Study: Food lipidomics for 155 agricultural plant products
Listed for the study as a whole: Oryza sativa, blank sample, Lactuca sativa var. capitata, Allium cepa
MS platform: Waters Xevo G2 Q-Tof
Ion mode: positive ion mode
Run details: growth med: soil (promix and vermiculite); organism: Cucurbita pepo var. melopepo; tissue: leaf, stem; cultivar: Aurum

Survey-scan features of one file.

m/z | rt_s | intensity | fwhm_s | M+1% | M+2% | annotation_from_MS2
149.023 | 76 | 4.9e3 | 6 | - | - |
519.325 | 77 | 3.0e3 | 9 | - | - |
279.159 | 77 | 1.8e3 | 6 | - | - |
518.322 | 78 | 9.1e3 | 12 | - | - |
372.300 | 78 | 3.3e3 | 7 | 31 | - |
476.275 | 80 | 1.6e3 | 7 | - | - |
318.300 | 88 | 7.2e3 | 5 | - | - |
353.268 | 89 | 6.2e3 | 5 | - | - |
497.309 | 89 | 1.8e3 | 4 | 29 | - |
409.274 | 89 | 2.6e3 | 4 | 27 | - |
319.303 | 90 | 2.0e3 | 4 | - | - |
532.347 | 90 | 3.4e3 | 6 | 33 | 7 |
520.338 | 95 | 3.8e3 | 10 | 29 | - |
302.305 | 102 | 3.1e3 | 4 | 24 | - |
618.428 | 104 | 1.7e3 | 4 | - | - |
274.159 | 106 | 4.7e3 | 5 | 22 | - |
487.296 | 107 | 6.9e3 | 4 | 34 | 11 |
504.322 | 107 | 1.4e4 | 4 | 33 | 8 |
545.351 | 108 | 2.3e3 | 4 | - | - |
228.232 | 109 | 8.0e3 | 5 | 21 | - |
957.274 | 110 | 3.0e3 | 3 | - | - |
1276.038 | 110 | 2.7e3 | 3 | 218 | - |
957.774 | 111 | 7.0e3 | 3 | 68 | - |
957.526 | 111 | 5.7e3 | 3 | 120 | - |
147.931 | 113 | 1.6e3 | 7 | - | - |
496.339 | 113 | 1.1e4 | 5 | 31 | - | LPC 16:0, C24H50NO7P [M+H]+
454.291 | 115 | 4.3e3 | 6 | 23 | - |
414.300 | 115 | 3.3e3 | 5 | - | - |
274.159 | 117 | 2.2e3 | 5 | - | - |
353.267 | 118 | 4.8e4 | 6 | 25 | 3 | C21H37O4+
261.221 | 118 | 1.7e4 | 5 | - | - |
375.250 | 118 | 1.4e4 | 5 | 23 | - | C21H36NaO4+
243.210 | 118 | 5.4e3 | 7 | 17 | - |
335.257 | 118 | 5.3e3 | 7 | - | - |
393.278 | 118 | 1.9e3 | 7 | - | - |
384.310 | 118 | 1.6e3 | 5 | - | - |
953.777 | 119 | 1.2e4 | 6 | 13 | - |
1270.698 | 119 | 1.0e4 | 5 | 226 | - |
953.522 | 119 | 1.0e4 | 4 | 85 | - |
370.295 | 119 | 9.4e3 | 6 | 20 | 3 |
954.276 | 119 | 5.3e3 | 6 | - | - |
619.429 | 122 | 5.7e3 | 6 | 40 | 8 |
618.424 | 122 | 6.4e3 | 5 | - | - |
398.304 | 123 | 9.1e3 | 4 | 28 | 6 |
285.221 | 125 | 2.5e3 | 4 | - | - |
566.378 | 129 | 1.7e5 | 5 | 33 | 7 |
383.313 | 129 | 4.3e3 | 4 | - | - |
588.360 | 130 | 1.8e3 | 4 | 27 | - |
374.303 | 130 | 1.7e3 | 4 | - | - |
263.235 | 136 | 7.0e3 | 5 | - | - |
355.282 | 136 | 6.0e3 | 5 | 25 | 5 |
377.265 | 136 | 4.3e3 | 5 | - | - |
337.270 | 136 | 3.3e3 | 7 | - | - |
245.227 | 136 | 2.5e3 | 5 | - | - |
315.252 | 137 | 4.7e4 | 3 | 19 | 2 |
241.180 | 137 | 4.3e3 | 3 | - | - |
259.191 | 137 | 4.1e3 | 3 | - | - |
301.236 | 137 | 3.5e3 | 4 | - | - |
400.320 | 139 | 2.2e3 | 4 | - | - |
1162.999 | 140 | 3.3e3 | 3 | 244 | - |
256.263 | 141 | 4.0e4 | 4 | 17 | - |
826.523 | 144 | 3.0e3 | 4 | 49 | - |
524.369 | 144 | 2.0e3 | 7 | - | - |
585.413 | 145 | 1.6e3 | 6 | - | - |
331.282 | 148 | 1.1e4 | 6 | - | - |
313.272 | 149 | 8.9e3 | 7 | 23 | - |
1157.665 | 150 | 1.4e4 | 6 | 178 | - |
601.422 | 152 | 1.4e5 | 8 | 40 | 9 | C40H57O4+
583.412 | 152 | 4.6e4 | 8 | 37 | 10 |
565.402 | 152 | 1.4e4 | 8 | 51 | - |
181.122 | 152 | 5.1e3 | 10 | 12 | - |
600.415 | 153 | 7.6e4 | 13 | - | - |
617.416 | 153 | 1.8e3 | 8 | - | - |
599.407 | 155 | 3.5e3 | 10 | - | - |
636.422 | 155 | 2.0e3 | 5 | 21 | - |
1077.885 | 155 | 1.7e3 | 10 | 108 | - |
601.502 | 156 | 1.1e4 | 4 | 36 | - |
583.492 | 156 | 4.8e3 | 7 | 23 | - |
282.220 | 159 | 4.4e4 | 4 | 24 | - |
601.422 | 161 | 3.1e5 | 5 | 40 | 10 | C40H57O4+
583.413 | 161 | 2.8e4 | 5 | 50 | - |
228.195 | 161 | 3.6e3 | 5 | - | - |
986.599 | 161 | 3.4e3 | 5 | 75 | - |
221.153 | 161 | 2.4e3 | 5 | - | - |
348.324 | 163 | 1.8e3 | 4 | - | - |
810.526 | 165 | 2.0e3 | 7 | 45 | - |
804.539 | 166 | 2.9e3 | 6 | 42 | - |
284.294 | 167 | 5.0e4 | 4 | 22 | 2 |
762.494 | 167 | 9.6e3 | 4 | 45 | 13 |
228.194 | 171 | 2.9e3 | 4 | - | - |
441.795 | 172 | 3.0e3 | 6 | 45 | - |
848.583 | 173 | 1.9e4 | 6 | 51 | - |
433.797 | 173 | 7.9e3 | 6 | 41 | - |
432.789 | 173 | 2.8e3 | 6 | 30 | - |
806.536 | 174 | 1.6e4 | 5 | 45 | - |
412.773 | 174 | 1.8e3 | 8 | 50 | - |
310.308 | 175 | 1.9e3 | 8 | - | - |
824.553 | 176 | 2.1e4 | 5 | 57 | 14 |
808.553 | 176 | 4.8e3 | 6 | 44 | - |
776.511 | 176 | 4.4e3 | 5 | - | - |
611.469 | 176 | 4.3e3 | 8 | 39 | 7 |
773.521 | 177 | 4.3e3 | 5 | 55 | - |
813.522 | 177 | 2.9e3 | 10 | 45 | - |
794.536 | 179 | 2.5e3 | 8 | - | - |
601.423 | 181 | 5.9e4 | 7 | 37 | 9 |
600.417 | 181 | 4.5e4 | 7 | - | - |
850.592 | 184 | 2.9e3 | 12 | - | - |
391.284 | 186 | 5.1e4 | 7 | 12 | 4 |
585.428 | 186 | 3.3e4 | 8 | 41 | 9 | C40H57O3+
392.286 | 186 | 1.3e4 | 9 | 14 | - |
279.159 | 186 | 7.3e3 | 7 | - | - |
209.082 | 186 | 3.0e3 | 7 | - | - |
584.421 | 187 | 2.1e4 | 8 | - | - |
592.458 | 187 | 1.6e4 | 6 | - | - |
149.023 | 187 | 1.6e4 | 7 | 7 | - |
567.418 | 187 | 1.6e4 | 7 | 47 | 8 |
395.366 | 187 | 9.7e3 | 6 | - | - |
167.034 | 187 | 9.4e3 | 7 | 9 | - |
575.431 | 187 | 9.3e3 | 5 | - | - |
736.491 | 187 | 7.8e3 | 7 | - | - |
788.543 | 187 | 3.9e3 | 11 | 41 | - |
181.123 | 187 | 2.4e3 | 11 | - | - |
424.793 | 189 | 4.5e3 | 7 | 52 | - |
371.315 | 189 | 3.6e3 | 6 | 19 | - |
808.555 | 190 | 1.2e4 | 8 | 50 | 14 |
807.543 | 190 | 2.6e3 | 12 | - | - |
403.770 | 190 | 1.7e3 | 5 | - | - |
856.524 | 192 | 1.4e5 | 5 | 53 | 20 | C45H78NO12S+
430.802 | 192 | 7.7e3 | 9 | 57 | - |
850.584 | 192 | 2.5e3 | 9 | - | - |
812.529 | 192 | 2.0e3 | 12 | - | - |
784.549 | 193 | 6.2e4 | 6 | 50 | 14 |
826.597 | 193 | 2.5e4 | 7 | 47 | 15 |
409.780 | 193 | 7.8e3 | 6 | 44 | - |
339.270 | 193 | 7.2e3 | 6 | 45 | - |
422.804 | 193 | 5.6e3 | 8 | 64 | - |
401.781 | 193 | 4.5e3 | 5 | - | - |
855.504 | 193 | 3.9e3 | 7 | - | - |
580.461 | 193 | 2.6e3 | 5 | - | - |
331.273 | 193 | 2.0e3 | 6 | 31 | - |
661.542 | 193 | 1.7e3 | 7 | - | - |
312.326 | 194 | 1.5e4 | 4 | 21 | - |
926.584 | 194 | 1.4e4 | 4 | - | - |
928.590 | 194 | 2.4e3 | 7 | - | - |
592.457 | 196 | 1.7e4 | 5 | 48 | - |
575.431 | 196 | 1.0e4 | 5 | 43 | 10 |
395.367 | 196 | 8.8e3 | 5 | 32 | - |
1092.114 | 197 | 2.2e3 | 5 | 78 | - |
583.406 | 197 | 1.6e3 | 8 | - | - |
738.507 | 198 | 5.7e3 | 5 | 49 | - |
1092.281 | 198 | 3.1e3 | 3 | - | - |
767.487 | 199 | 3.1e3 | 4 | 49 | - |
772.547 | 199 | 2.4e3 | 21 | 41 | - |
850.597 | 199 | 1.9e3 | 8 | - | - |
338.341 | 200 | 3.4e4 | 5 | 23 | - |
750.504 | 200 | 8.8e3 | 5 | - | - |
599.429 | 200 | 2.3e3 | 8 | - | - |
594.471 | 201 | 3.1e4 | 4 | 47 | 12 | C35H64NO6+
858.537 | 201 | 2.5e4 | 6 | 52 | - |
397.382 | 201 | 2.1e4 | 4 | - | - | C29H49+
577.444 | 201 | 1.9e4 | 7 | - | - |
823.591 | 201 | 5.2e3 | 6 | 53 | - |
755.525 | 201 | 4.8e3 | 8 | 62 | - |
409.778 | 201 | 2.9e3 | 4 | - | - |
1089.779 | 205 | 4.4e3 | 7 | - | - |
969.559 | 205 | 3.5e3 | 6 | - | - |
551.423 | 206 | 4.9e5 | 7 | 42 | 10 |
568.426 | 206 | 7.5e4 | 7 | - | - |
569.431 | 206 | 6.7e4 | 7 | 29 | - |
459.361 | 206 | 7.9e3 | 7 | - | - |
345.256 | 206 | 7.4e3 | 7 | - | - |
175.148 | 206 | 5.2e3 | 7 | - | - |
534.419 | 206 | 4.6e3 | 7 | - | - |
429.316 | 206 | 4.2e3 | 7 | - | - |
1089.614 | 206 | 3.7e3 | 9 | - | - |
419.317 | 206 | 3.2e3 | 10 | - | - |
349.252 | 206 | 2.1e3 | 7 | - | - |
827.601 | 206 | 2.0e3 | 9 | - | - |
201.162 | 206 | 1.6e3 | 13 | - | - |
724.490 | 208 | 3.5e4 | 8 | - | - |
567.418 | 208 | 1.6e4 | 7 | - | - |
586.436 | 208 | 6.0e3 | 7 | - | - |
413.799 | 208 | 2.7e3 | 9 | 52 | - |
549.405 | 208 | 2.7e3 | 7 | - | - |
322.268 | 208 | 1.8e3 | 11 | - | - |
550.420 | 208 | 1.7e3 | 9 | - | - |
957.617 | 210 | 5.7e4 | 7 | - | - |
836.543 | 210 | 1.6e4 | 15 | - | - |
764.526 | 210 | 1.3e4 | 9 | - | - |
776.532 | 210 | 8.4e3 | 8 | - | - |
752.522 | 210 | 6.1e3 | 11 | 41 | - |
760.508 | 212 | 7.7e4 | 6 | 43 | - | PG 34:4, C40H71O10P [M+NH4]+
571.469 | 212 | 5.2e4 | 6 | 39 | - |
743.482 | 212 | 4.2e4 | 6 | 43 | - |
850.539 | 212 | 3.3e4 | 6 | 51 | - |
833.514 | 212 | 2.8e4 | 12 | - | - |
812.577 | 212 | 1.7e3 | 10 | - | - |
1556.061 | 214 | 3.0e4 | 11 | 102 | - |
778.533 | 217 | 1.5e6 | 8 | 47 | 13 | PC 36:6, C44H76NO8P [M+H]+
736.487 | 217 | 2.0e5 | 6 | 50 | - | PE 36:6, C41H70NO8P [M+H]+
